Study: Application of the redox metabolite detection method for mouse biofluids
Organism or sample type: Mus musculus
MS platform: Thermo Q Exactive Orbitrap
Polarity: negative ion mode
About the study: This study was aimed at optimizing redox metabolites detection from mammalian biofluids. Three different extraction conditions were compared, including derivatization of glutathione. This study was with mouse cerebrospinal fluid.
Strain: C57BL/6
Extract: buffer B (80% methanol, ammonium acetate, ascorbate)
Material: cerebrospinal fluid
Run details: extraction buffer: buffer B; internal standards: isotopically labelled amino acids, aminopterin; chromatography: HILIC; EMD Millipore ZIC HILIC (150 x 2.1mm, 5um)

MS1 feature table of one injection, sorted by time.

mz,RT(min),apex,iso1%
395.969,3.77,1.3e5,12
257.240,3.77,3.9e4,-
301.020,3.77,2.6e4,-
221.182,3.77,2.4e4,-
159.103,3.77,2.1e4,-
125.061,3.77,2.0e4,-
141.019,3.77,2.0e4,-
315.036,3.77,2.0e4,-
213.143,3.77,1.9e4,-
396.961,3.79,6.6e4,-
306.986,3.80,6.5e4,18
416.948,3.80,3.3e4,-
180.990,3.80,3.1e4,-
125.900,3.80,2.8e4,-
149.061,3.80,2.4e4,-
194.082,3.80,2.4e4,-
153.092,3.80,2.1e4,-
258.985,3.82,5.7e4,-
144.030,3.82,1.4e5,-
138.986,3.82,6.4e4,-
259.977,3.82,4.1e4,-
81.046,3.82,3.5e4,-
287.005,3.82,3.2e4,-
283.256,3.82,3.0e4,-
199.134,3.82,2.1e4,-
260.929,3.82,2.0e4,-
201.113,3.82,1.9e4,-
100.040,3.85,6.2e4,-
142.998,3.85,4.0e4,-
152.989,3.85,4.0e4,-
176.028,3.85,2.8e4,-
210.002,3.85,2.7e4,-
173.082,3.85,2.6e4,-
165.997,3.85,2.3e4,-
125.072,3.85,2.2e4,-
187.061,3.87,2.9e4,-
240.013,3.87,2.3e4,-
212.002,3.87,2.1e4,-
105.056,3.87,2.0e4,-
225.150,3.87,1.9e4,-
144.030,3.90,1.4e5,-
184.025,3.90,3.9e4,-
207.012,3.90,2.6e4,-
182.989,3.90,2.5e4,-
199.036,3.90,2.4e4,-
360.889,3.90,2.1e4,-
157.034,3.90,2.1e4,-
298.057,3.90,2.0e4,-
180.034,3.90,2.0e4,-
295.265,3.90,1.9e4,-
130.993,3.90,1.9e4,-
231.051,3.92,2.4e4,-
160.025,3.92,1.2e5,-
229.987,3.92,4.4e4,-
361.042,3.92,3.9e4,-
280.903,3.92,2.6e4,-
153.031,3.92,2.6e4,-
91.040,3.92,2.6e4,-
211.134,3.92,2.0e4,-
214.036,3.92,1.9e4,-
222.915,3.92,1.9e4,-
146.908,3.95,3.8e4,-
251.067,3.95,3.0e4,-
213.052,3.95,2.0e4,-
127.040,3.95,2.0e4,-
200.020,3.98,8.8e4,-
100.040,3.98,6.1e4,-
154.999,3.98,5.1e4,-
333.036,3.98,2.7e4,-
268.236,3.98,2.0e4,-
221.118,3.98,2.0e4,-
215.068,4.00,5.7e4,-
276.932,4.00,3.3e4,-
191.108,4.00,2.3e4,-
123.045,4.00,2.1e4,-
181.014,4.00,2.0e4,-
252.073,4.00,1.9e4,-
130.999,4.03,1.4e5,-
247.046,4.03,4.5e4,-
319.067,4.03,3.0e4,-
333.047,4.03,2.6e4,-
194.940,4.03,2.5e4,-
93.019,4.03,2.2e4,-
226.036,4.03,2.1e4,-
111.020,4.05,1.1e5,-
71.014,4.05,5.5e4,-
146.966,4.05,2.9e4,-
144.976,4.05,2.1e4,-
170.010,4.08,2.9e4,-
170.082,4.08,2.1e4,-
130.051,4.08,1.9e4,-
167.038,4.08,1.9e4,-
134.048,4.10,9.1e4,-
159.030,4.10,5.3e4,-
220.936,4.10,4.1e4,-
77.970,4.10,2.2e4,-
287.052,4.10,1.9e4,-
294.135,4.10,1.9e4,-
142.999,4.13,9.9e4,-
219.015,4.13,5.8e4,-
127.040,4.13,2.5e4,-
249.171,4.13,2.4e4,-
223.077,4.13,2.0e4,-
396.961,4.15,6.5e4,-
306.985,4.15,4.7e4,-
125.024,4.15,2.4e4,-
232.046,4.15,2.2e4,-
96.009,4.15,2.2e4,-
439.100,4.18,2.9e4,-
119.035,4.18,2.2e4,-
153.092,4.18,2.0e4,-
201.004,4.20,2.8e4,-
130.015,4.20,2.8e4,-
271.057,4.20,2.7e4,-
262.153,4.20,2.3e4,-
184.968,4.20,2.3e4,-
213.016,4.20,2.3e4,-
275.014,4.20,2.2e4,-
166.015,4.20,2.2e4,-
125.900,4.20,2.1e4,-
94.978,4.20,2.1e4,-
286.057,4.23,2.3e4,-
205.035,4.23,2.2e4,-
422.095,4.25,6.8e4,27
275.022,4.25,4.2e4,-
258.073,4.25,3.0e4,-
126.020,4.25,1.5e5,-
257.982,4.25,1.1e5,-
115.999,4.25,7.6e4,-
219.107,4.25,5.2e4,-
243.012,4.25,4.9e4,-
210.986,4.25,4.0e4,-
88.988,4.25,3.9e4,-
332.976,4.25,2.6e4,-
318.084,4.25,2.1e4,-
236.979,4.25,2.0e4,-
163.077,4.25,1.9e4,-
158.046,4.28,1.4e5,-
250.979,4.28,4.4e4,-
198.041,4.28,4.2e4,-
74.001,4.28,4.1e4,-
149.061,4.28,2.2e4,-
222.034,4.28,2.1e4,-
189.004,4.30,1.3e5,-
182.992,4.30,6.2e4,-
465.051,4.30,5.4e4,-
169.087,4.30,3.7e4,-
201.113,4.30,2.9e4,-
93.019,4.30,2.8e4,-
194.530,4.30,2.8e4,-
194.082,4.30,2.4e4,-
288.073,4.30,2.4e4,-
165.997,4.30,2.1e4,-
370.958,4.30,1.9e4,-
163.015,4.30,1.9e4,-
316.951,4.33,3.0e4,-
252.074,4.33,2.3e4,-
157.051,4.33,2.2e4,-
130.023,4.33,2.1e4,-
363.038,4.33,2.1e4,-
325.005,4.33,1.9e4,-
151.077,4.33,1.9e4,-
443.068,4.35,2.9e4,-
110.976,4.35,6.5e4,-
221.067,4.35,5.9e4,-
257.982,4.35,3.6e4,-
173.082,4.35,3.2e4,-
94.993,4.35,2.8e4,-
298.943,4.35,2.5e4,-
184.961,4.35,2.2e4,-
168.030,4.35,2.1e4,-
235.134,4.35,2.1e4,-
201.997,4.35,1.9e4,-
390.068,4.37,6.8e4,14
306.986,4.37,2.2e4,-
149.046,4.38,8.6e4,-
266.151,4.38,5.0e4,-
133.051,4.38,3.0e4,-
123.056,4.38,2.9e4,-
131.071,4.38,2.6e4,-
304.068,4.38,2.6e4,-
303.036,4.38,2.5e4,-
153.031,4.38,2.2e4,-
94.978,4.38,2.2e4,-
335.062,4.40,5.7e4,-
207.012,4.40,3.3e4,-
221.182,4.40,2.9e4,-
253.019,4.40,2.6e4,-
307.264,4.40,2.3e4,-
151.051,4.40,1.9e4,-
232.925,4.43,4.7e4,-
143.035,4.43,3.2e4,-
125.024,4.43,2.7e4,-
206.067,4.43,2.6e4,-
180.034,4.43,2.6e4,-
155.083,4.43,2.1e4,-
170.010,4.43,2.0e4,-
141.067,4.45,1.4e5,-
142.015,4.45,1.4e5,-
250.057,4.45,1.2e5,11
